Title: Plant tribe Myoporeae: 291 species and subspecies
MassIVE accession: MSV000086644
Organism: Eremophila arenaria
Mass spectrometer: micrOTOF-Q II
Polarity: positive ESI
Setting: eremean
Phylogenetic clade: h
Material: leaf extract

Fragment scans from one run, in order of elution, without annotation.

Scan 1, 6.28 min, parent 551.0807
mz_array: [69.031, 81.035, 85.029, 87.009, 97.028, 99.043, 105.018, 109.029, 127.038, 145.049, 147.025, 159.031, 177.054, 178.058, 195.064, 231.053, 301.032, 303.050, 304.052, 321.103, 339.109]
intensity_array: [4, 2, 11, 3, 2, 2, 5, 9, 20, 7, 3, 5, 66, 5, 2, 4, 3, 100, 17, 4, 7]

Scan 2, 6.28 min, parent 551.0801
mz_array: [69.032, 81.037, 85.029, 87.007, 97.029, 99.045, 105.019, 109.028, 127.039, 145.049, 159.031, 177.054, 178.058, 231.045, 301.031, 303.049, 304.052, 305.057, 339.115]
intensity_array: [3, 3, 8, 3, 4, 3, 3, 7, 15, 8, 7, 44, 4, 3, 2, 100, 19, 3, 5]

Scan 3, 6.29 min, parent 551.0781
mz_array: [69.035, 81.031, 85.029, 97.025, 99.044, 105.019, 109.030, 127.038, 145.046, 146.056, 147.030, 159.028, 177.054, 178.057, 231.049, 303.050, 304.055, 321.096, 339.108, 340.116]
intensity_array: [5, 6, 11, 3, 3, 4, 7, 24, 9, 3, 2, 12, 42, 4, 3, 100, 13, 2, 6, 3]

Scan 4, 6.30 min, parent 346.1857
mz_array: [71.048, 146.103, 158.097, 177.110, 202.121, 292.168, 310.181, 328.191, 329.197, 330.199]
intensity_array: [6, 5, 10, 6, 19, 6, 8, 100, 13, 8]

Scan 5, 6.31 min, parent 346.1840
mz_array: [121.093, 146.095, 158.094, 161.126, 188.136, 189.095, 202.122, 203.128, 282.192, 292.151, 293.199, 310.176, 311.170, 328.190, 328.320, 329.200]
intensity_array: [4, 5, 11, 6, 5, 4, 13, 6, 12, 6, 5, 19, 5, 100, 5, 27]

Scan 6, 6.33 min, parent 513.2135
mz_array: [121.106, 145.030, 177.055, 178.057, 321.098, 339.102]
intensity_array: [4, 4, 100, 11, 5, 11]

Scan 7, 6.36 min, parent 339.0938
mz_array: [69.035, 81.036, 97.064, 99.044, 99.078, 99.110, 105.073, 107.085, 110.124, 127.074, 128.073, 145.025, 149.071, 177.054, 178.061]
intensity_array: [9, 9, 8, 6, 20, 7, 7, 9, 6, 10, 6, 45, 6, 100, 8]

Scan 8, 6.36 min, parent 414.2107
mz_array: [87.047, 120.076, 328.188, 329.197]
intensity_array: [62, 42, 100, 61]

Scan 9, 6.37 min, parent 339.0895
mz_array: [81.034, 85.027, 97.065, 99.080, 117.032, 123.080, 127.072, 133.097, 137.057, 145.027, 149.084, 151.110, 169.127, 177.055, 178.061, 209.062]
intensity_array: [9, 6, 10, 9, 9, 9, 11, 6, 5, 30, 5, 11, 8, 100, 10, 6]

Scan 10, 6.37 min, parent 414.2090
mz_array: [87.045, 132.078, 328.184, 329.201]
intensity_array: [22, 19, 100, 25]

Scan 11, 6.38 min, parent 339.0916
mz_array: [69.035, 81.033, 85.028, 95.086, 97.029, 99.045, 99.084, 107.088, 127.073, 145.027, 151.075, 151.114, 169.118, 177.053, 178.061, 243.096, 261.110]
intensity_array: [5, 13, 4, 7, 4, 4, 10, 5, 14, 33, 4, 5, 7, 100, 11, 4, 4]

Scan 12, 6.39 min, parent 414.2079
mz_array: [105.056, 203.106, 328.195, 329.201]
intensity_array: [41, 26, 100, 36]

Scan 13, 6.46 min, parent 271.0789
mz_array: [53.035, 77.037, 79.054, 91.054, 92.063, 93.070, 94.071, 103.054, 104.057, 105.034, 106.038, 121.065, 122.068, 131.051, 149.062, 191.090]
intensity_array: [6, 29, 27, 39, 8, 73, 10, 100, 4, 42, 7, 84, 11, 7, 14, 4]

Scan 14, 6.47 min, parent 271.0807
mz_array: [55.026, 65.039, 77.039, 78.041, 79.055, 80.057, 81.040, 91.055, 92.058, 93.070, 94.075, 95.047, 103.055, 104.059, 105.035, 106.037, 121.065, 122.069, 123.046, 131.048, 149.062]
intensity_array: [3, 3, 33, 4, 25, 5, 5, 45, 7, 86, 11, 3, 98, 11, 43, 5, 100, 13, 4, 9, 11]

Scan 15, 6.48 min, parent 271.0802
mz_array: [77.038, 78.044, 79.053, 80.060, 81.033, 91.054, 92.058, 93.070, 93.119, 94.075, 95.049, 103.054, 104.057, 105.034, 106.036, 107.044, 121.065, 122.069, 123.048, 131.049, 149.057]
intensity_array: [32, 3, 22, 2, 5, 48, 2, 89, 2, 5, 4, 100, 9, 35, 3, 3, 87, 10, 4, 8, 13]

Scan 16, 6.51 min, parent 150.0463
mz_array: [65.039, 77.038, 78.043, 79.054, 81.032, 91.054, 92.057, 93.070, 95.048, 102.054, 103.054, 105.043, 121.065]
intensity_array: [11, 100, 14, 9, 6, 69, 7, 17, 10, 6, 16, 8, 4]

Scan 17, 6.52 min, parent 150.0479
mz_array: [51.023, 65.039, 76.035, 77.039, 78.043, 79.053, 81.033, 91.054, 92.059, 93.067, 94.071, 95.049, 103.054, 105.044, 119.055, 131.046]
intensity_array: [3, 10, 3, 100, 10, 8, 5, 67, 8, 15, 3, 8, 18, 12, 3, 4]

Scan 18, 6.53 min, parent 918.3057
mz_array: [121.064, 149.061, 253.088, 254.092, 254.148, 271.096, 271.210, 272.105, 415.138, 415.209, 433.145, 434.162, 435.138, 435.183, 468.188, 469.190, 470.181, 556.362, 875.689]
intensity_array: [5, 18, 32, 10, 3, 100, 4, 19, 10, 7, 53, 15, 4, 4, 71, 22, 10, 4, 5]

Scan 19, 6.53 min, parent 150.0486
mz_array: [65.039, 77.038, 78.042, 79.054, 81.034, 91.055, 92.058, 93.070, 94.070, 95.050, 103.054, 104.058, 105.046, 119.057, 131.045]
intensity_array: [6, 100, 19, 8, 3, 63, 5, 13, 3, 10, 23, 3, 18, 4, 2]

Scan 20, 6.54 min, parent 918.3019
mz_array: [121.066, 131.048, 149.058, 191.060, 253.088, 254.089, 271.096, 271.210, 272.097, 415.137, 433.150, 434.160, 435.157, 435.204, 468.188, 469.185, 470.230, 583.534]
intensity_array: [4, 5, 14, 3, 31, 4, 100, 4, 20, 8, 47, 13, 4, 3, 56, 24, 4, 3]

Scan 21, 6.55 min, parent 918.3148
mz_array: [121.063, 149.061, 191.063, 253.086, 271.097, 272.099, 415.144, 416.149, 433.148, 433.273, 434.153, 435.150, 468.185, 469.185, 470.176, 471.176, 473.107]
intensity_array: [4, 10, 4, 26, 100, 12, 11, 5, 53, 4, 13, 3, 65, 15, 3, 3, 3]

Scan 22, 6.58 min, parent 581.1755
mz_array: [105.036, 121.064, 127.037, 131.050, 131.114, 132.053, 147.039, 149.061, 150.062, 173.045, 177.063, 187.089, 191.055, 253.087, 254.097, 293.102, 294.097, 311.113]
intensity_array: [5, 3, 5, 100, 2, 9, 2, 35, 3, 10, 3, 2, 8, 25, 6, 15, 3, 5]

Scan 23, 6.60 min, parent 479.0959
mz_array: [71.064, 85.027, 97.028, 109.029, 145.038, 317.066, 318.069]
intensity_array: [4, 22, 7, 4, 4, 100, 25]

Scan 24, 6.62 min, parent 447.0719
mz_array: [147.021, 271.063, 272.061, 273.072]
intensity_array: [4, 100, 18, 5]

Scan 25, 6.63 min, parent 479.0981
mz_array: [85.030, 91.037, 99.047, 127.035, 131.048, 145.053, 202.989, 317.064, 318.067, 343.016]
intensity_array: [14, 3, 4, 4, 5, 7, 3, 100, 16, 3]

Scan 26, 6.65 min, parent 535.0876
mz_array: [131.051, 177.056, 210.080, 267.100, 286.040, 287.056, 288.057, 325.192, 340.109]
intensity_array: [5, 14, 3, 3, 3, 100, 13, 3, 3]

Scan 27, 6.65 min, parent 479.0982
mz_array: [81.034, 85.028, 97.028, 99.040, 121.070, 127.037, 131.049, 145.048, 149.013, 317.065, 318.066]
intensity_array: [6, 13, 4, 4, 6, 6, 9, 6, 4, 100, 14]

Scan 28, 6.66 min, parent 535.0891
mz_array: [177.056, 287.054, 288.057, 289.059]
intensity_array: [11, 100, 15, 5]

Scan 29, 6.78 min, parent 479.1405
mz_array: [81.037, 85.030, 97.029, 105.034, 106.036, 109.026, 121.065, 123.044, 127.036, 145.050, 149.059, 150.074, 159.044, 167.070, 177.053, 195.067, 249.074, 250.079, 267.084, 268.097, 301.069, 302.078]
intensity_array: [5, 7, 12, 100, 5, 10, 6, 18, 15, 7, 12, 4, 4, 4, 18, 6, 75, 12, 38, 4, 15, 9]

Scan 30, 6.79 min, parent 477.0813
mz_array: [81.035, 85.030, 97.028, 105.033, 106.036, 109.026, 123.045, 127.040, 128.040, 131.052, 145.050, 149.057, 150.065, 177.059, 191.107, 195.064, 249.074, 250.075, 267.085, 268.090, 301.071, 302.073]
intensity_array: [5, 11, 11, 100, 5, 5, 11, 18, 3, 3, 8, 12, 4, 17, 4, 11, 62, 5, 41, 4, 88, 17]

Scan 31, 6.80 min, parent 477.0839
mz_array: [69.033, 85.026, 97.029, 105.034, 109.032, 123.043, 127.039, 145.050, 149.059, 167.072, 177.055, 178.060, 189.061, 195.065, 231.059, 249.075, 250.080, 267.086, 268.086, 301.072, 302.073, 303.081]
intensity_array: [4, 9, 17, 95, 11, 13, 14, 4, 9, 8, 24, 4, 4, 7, 4, 64, 3, 37, 6, 100, 19, 5]

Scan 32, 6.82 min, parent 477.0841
mz_array: [69.031, 85.028, 97.028, 105.034, 106.034, 109.028, 109.071, 123.044, 127.040, 145.053, 149.062, 159.044, 177.059, 195.068, 231.064, 249.075, 250.089, 267.086, 268.084, 301.070, 301.172, 302.074]
intensity_array: [3, 8, 8, 64, 4, 9, 3, 9, 19, 8, 14, 3, 11, 5, 4, 50, 4, 28, 3, 100, 3, 25]

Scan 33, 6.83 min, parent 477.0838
mz_array: [81.032, 97.030, 105.033, 109.028, 109.061, 123.043, 127.040, 145.055, 149.058, 167.074, 175.038, 177.054, 195.089, 249.075, 250.103, 267.087, 268.086, 301.070, 302.074, 303.074]
intensity_array: [3, 4, 33, 8, 2, 6, 7, 2, 8, 4, 3, 11, 2, 25, 3, 16, 2, 100, 19, 3]

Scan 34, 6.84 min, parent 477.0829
mz_array: [85.028, 105.034, 109.024, 123.045, 127.039, 131.049, 149.059, 177.054, 249.074, 267.086, 268.087, 301.070, 302.075, 302.152, 303.068]
intensity_array: [3, 21, 4, 3, 4, 2, 5, 4, 15, 9, 3, 100, 12, 2, 2]

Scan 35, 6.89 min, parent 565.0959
mz_array: [288.107, 316.718, 317.065, 317.250, 318.070, 319.068, 479.122]
intensity_array: [5, 5, 100, 5, 18, 5, 9]

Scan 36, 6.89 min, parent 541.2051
mz_array: [93.070, 107.048, 107.087, 121.101, 122.104, 123.116, 131.075, 149.061, 149.096, 150.099, 151.107, 167.109, 169.122, 177.054, 178.057, 187.130, 195.064, 283.157, 293.134, 311.147, 339.111, 344.152]
intensity_array: [9, 9, 12, 97, 14, 7, 7, 14, 64, 10, 8, 40, 7, 100, 8, 9, 17, 9, 13, 19, 9, 7]

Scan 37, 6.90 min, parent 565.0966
mz_array: [177.052, 315.050, 317.064, 318.069, 479.129]
intensity_array: [4, 4, 100, 22, 4]

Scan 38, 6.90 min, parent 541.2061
mz_array: [85.026, 93.070, 95.086, 107.086, 121.062, 121.101, 122.104, 123.117, 127.045, 139.109, 149.058, 149.094, 167.104, 168.115, 175.045, 177.054, 195.066, 283.151, 311.146, 325.146, 339.111, 343.154]
intensity_array: [7, 8, 6, 8, 6, 88, 10, 16, 7, 7, 15, 45, 45, 8, 10, 100, 16, 9, 13, 8, 7, 9]

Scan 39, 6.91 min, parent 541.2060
mz_array: [81.068, 95.083, 121.100, 122.103, 123.116, 127.042, 139.111, 149.057, 149.095, 150.097, 151.109, 167.107, 168.103, 175.041, 177.055, 178.063, 187.127, 195.063, 205.139, 311.147, 325.137, 343.154]
intensity_array: [14, 7, 91, 8, 7, 7, 11, 13, 64, 11, 12, 49, 9, 7, 100, 9, 8, 17, 9, 17, 7, 6]

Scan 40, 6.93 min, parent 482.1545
mz_array: [81.034, 85.029, 97.034, 105.033, 106.038, 109.028, 109.064, 123.043, 127.037, 137.062, 145.046, 151.072, 177.054, 179.070, 180.070, 197.079, 215.094, 249.074, 250.077, 267.085, 268.091, 268.133]
intensity_array: [5, 6, 5, 100, 5, 11, 5, 19, 23, 5, 6, 6, 11, 36, 7, 57, 17, 71, 12, 39, 6, 4]

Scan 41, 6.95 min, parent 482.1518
mz_array: [85.029, 97.027, 105.033, 106.037, 109.030, 109.067, 123.043, 127.041, 142.083, 145.054, 151.074, 177.054, 179.071, 180.070, 197.082, 198.084, 215.091, 249.076, 250.080, 267.085, 268.087, 445.151]
intensity_array: [10, 10, 100, 8, 10, 3, 13, 17, 4, 8, 7, 7, 29, 4, 34, 7, 8, 66, 10, 54, 7, 4]

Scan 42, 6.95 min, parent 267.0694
mz_array: [69.030, 77.038, 79.056, 81.033, 85.026, 105.033, 109.026, 123.043, 127.038]
intensity_array: [6, 15, 11, 10, 9, 100, 7, 8, 5]

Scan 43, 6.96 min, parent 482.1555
mz_array: [81.034, 85.028, 97.030, 105.033, 106.036, 109.031, 109.065, 123.044, 127.040, 145.050, 151.075, 161.058, 177.052, 179.071, 197.080, 198.086, 215.092, 231.062, 249.074, 250.079, 267.087, 268.085]
intensity_array: [5, 13, 8, 100, 8, 9, 6, 21, 17, 11, 10, 5, 5, 33, 39, 4, 12, 4, 73, 9, 50, 6]

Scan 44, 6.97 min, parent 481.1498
mz_array: [85.028, 97.030, 105.034, 106.037, 109.028, 109.065, 123.045, 127.039, 145.049, 151.074, 161.062, 179.072, 180.075, 197.080, 198.083, 207.062, 215.094, 249.074, 250.077, 267.086, 268.093, 302.067]
intensity_array: [7, 10, 100, 7, 12, 3, 23, 17, 12, 6, 4, 31, 3, 41, 6, 3, 10, 61, 10, 53, 8, 4]

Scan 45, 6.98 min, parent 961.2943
mz_array: [105.033, 179.071, 197.082, 215.095, 231.061, 249.075, 267.086, 268.090, 285.095, 393.151, 411.162, 445.151, 446.153, 463.160, 464.167, 478.114, 479.119, 481.180, 482.178, 483.167, 624.216, 659.215]
intensity_array: [7, 4, 10, 8, 7, 22, 100, 12, 8, 4, 4, 13, 4, 70, 12, 4, 4, 32, 8, 5, 4, 6]

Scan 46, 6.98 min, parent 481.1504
mz_array: [85.028, 97.030, 105.033, 106.037, 109.029, 109.065, 123.044, 127.039, 145.050, 151.076, 161.059, 177.056, 179.069, 197.081, 215.092, 231.063, 249.075, 250.081, 267.088, 268.091, 269.095, 303.081]
intensity_array: [10, 15, 100, 6, 10, 5, 14, 17, 9, 5, 4, 3, 27, 42, 6, 3, 65, 7, 47, 7, 3, 3]

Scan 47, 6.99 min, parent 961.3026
mz_array: [179.068, 195.063, 197.084, 215.089, 231.061, 249.075, 267.086, 268.088, 285.091, 427.136, 445.149, 446.157, 463.161, 464.162, 465.169, 481.170, 482.182, 483.181, 533.159, 623.199, 641.228, 659.208]
intensity_array: [5, 5, 6, 5, 4, 20, 100, 7, 8, 5, 12, 3, 62, 12, 6, 41, 9, 4, 5, 3, 5, 5]

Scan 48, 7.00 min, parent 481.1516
mz_array: [81.032, 85.029, 97.028, 105.034, 106.038, 109.029, 109.063, 123.044, 127.037, 128.040, 145.049, 151.077, 179.069, 180.071, 197.080, 198.084, 215.091, 249.076, 250.080, 267.086, 268.091, 445.151]
intensity_array: [4, 8, 10, 100, 8, 7, 4, 15, 18, 3, 9, 5, 32, 4, 35, 4, 10, 60, 6, 59, 8, 3]

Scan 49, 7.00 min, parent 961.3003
mz_array: [179.068, 197.079, 215.089, 231.064, 249.077, 267.087, 268.091, 268.142, 269.082, 285.099, 427.165, 445.157, 463.159, 463.282, 464.162, 465.171, 481.170, 482.178, 482.235, 533.177, 641.232, 659.275]
intensity_array: [5, 15, 9, 4, 13, 100, 17, 4, 3, 6, 3, 13, 69, 4, 13, 5, 39, 10, 5, 3, 3, 4]

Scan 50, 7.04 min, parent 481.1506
mz_array: [81.033, 85.028, 97.030, 105.033, 106.037, 109.026, 109.068, 123.044, 127.039, 137.056, 145.051, 151.076, 179.070, 180.074, 197.080, 198.083, 215.092, 249.076, 250.079, 251.088, 267.087, 268.092]
intensity_array: [5, 6, 8, 100, 7, 10, 5, 25, 23, 4, 8, 4, 40, 5, 49, 4, 9, 59, 10, 4, 45, 8]

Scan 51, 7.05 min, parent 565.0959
mz_array: [69.033, 81.031, 85.028, 97.027, 99.041, 105.021, 109.029, 110.036, 127.038, 145.049, 147.037, 159.026, 177.060, 231.049, 232.049, 317.065, 318.068, 319.083]
intensity_array: [3, 3, 9, 4, 3, 5, 10, 3, 14, 4, 2, 7, 8, 6, 2, 100, 21, 3]

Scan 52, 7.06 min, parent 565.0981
mz_array: [85.029, 87.008, 97.030, 99.046, 105.021, 109.029, 127.037, 145.050, 159.028, 177.057, 231.049, 317.066, 318.068, 319.063]
intensity_array: [9, 2, 5, 3, 8, 6, 16, 5, 8, 5, 5, 100, 20, 4]

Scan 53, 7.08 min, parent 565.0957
mz_array: [69.031, 81.032, 85.029, 87.006, 105.017, 109.028, 127.038, 128.041, 145.044, 159.029, 231.050, 317.066, 318.069, 319.073]
intensity_array: [3, 3, 8, 4, 5, 8, 18, 4, 4, 8, 6, 100, 17, 2]

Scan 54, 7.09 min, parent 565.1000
mz_array: [69.032, 81.033, 85.029, 87.008, 97.028, 99.047, 105.019, 109.028, 127.038, 145.051, 159.029, 231.048, 317.066, 318.069, 318.118, 319.064]
intensity_array: [3, 3, 7, 3, 4, 2, 6, 7, 19, 6, 8, 7, 100, 19, 6, 3]

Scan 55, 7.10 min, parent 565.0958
mz_array: [69.032, 81.035, 85.028, 105.017, 109.030, 127.039, 145.050, 147.024, 159.029, 231.053, 317.066, 318.066]
intensity_array: [2, 3, 7, 4, 7, 15, 7, 2, 7, 3, 100, 16]

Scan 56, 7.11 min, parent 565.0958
mz_array: [69.033, 81.032, 85.027, 87.007, 105.020, 109.029, 127.039, 145.051, 159.029, 231.052, 317.067, 318.066, 319.070]
intensity_array: [3, 5, 10, 2, 3, 6, 16, 5, 6, 5, 100, 17, 3]

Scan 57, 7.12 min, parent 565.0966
mz_array: [69.034, 81.033, 85.028, 87.007, 99.045, 105.017, 109.029, 127.040, 145.050, 147.028, 159.030, 231.044, 317.065, 318.069]
intensity_array: [3, 4, 9, 4, 4, 3, 8, 14, 6, 2, 4, 3, 100, 18]

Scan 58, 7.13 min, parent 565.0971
mz_array: [69.033, 81.033, 85.029, 97.030, 99.043, 105.020, 109.029, 127.039, 145.052, 159.029, 231.052, 317.065, 318.067, 319.076]
intensity_array: [2, 2, 10, 2, 2, 4, 5, 14, 7, 7, 2, 100, 16, 3]

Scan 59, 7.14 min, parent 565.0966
mz_array: [69.033, 81.032, 85.029, 87.006, 97.030, 99.044, 105.017, 109.028, 127.039, 145.048, 147.030, 159.029, 231.051, 317.065, 318.068, 319.072]
intensity_array: [3, 3, 9, 2, 3, 2, 4, 9, 19, 7, 2, 7, 4, 100, 20, 3]

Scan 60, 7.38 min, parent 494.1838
mz_array: [79.057, 93.079, 103.055, 109.024, 121.065, 122.065, 131.049, 132.057, 145.022, 145.047, 149.061, 150.062, 161.101, 177.054, 178.058, 279.099, 280.125, 297.118, 321.099, 339.113]
intensity_array: [5, 4, 20, 5, 41, 5, 96, 6, 5, 6, 100, 12, 4, 84, 11, 53, 4, 7, 4, 11]

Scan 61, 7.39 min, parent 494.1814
mz_array: [93.073, 103.055, 121.065, 131.050, 132.052, 149.060, 150.064, 163.125, 177.057, 178.056, 255.306, 279.098, 280.099, 297.111, 321.105, 322.116, 339.101]
intensity_array: [5, 18, 46, 99, 5, 100, 7, 5, 77, 8, 5, 30, 14, 5, 9, 5, 10]

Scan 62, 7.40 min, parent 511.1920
mz_array: [145.021, 177.054, 177.122, 178.061, 195.064, 321.108, 339.104, 340.161]
intensity_array: [6, 100, 4, 13, 4, 7, 11, 5]

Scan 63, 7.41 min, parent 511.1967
mz_array: [78.055, 93.070, 99.047, 131.051, 145.034, 177.054, 178.060, 195.066, 321.084, 339.116, 340.151, 491.278]
intensity_array: [5, 4, 5, 5, 6, 100, 11, 4, 4, 11, 4, 4]
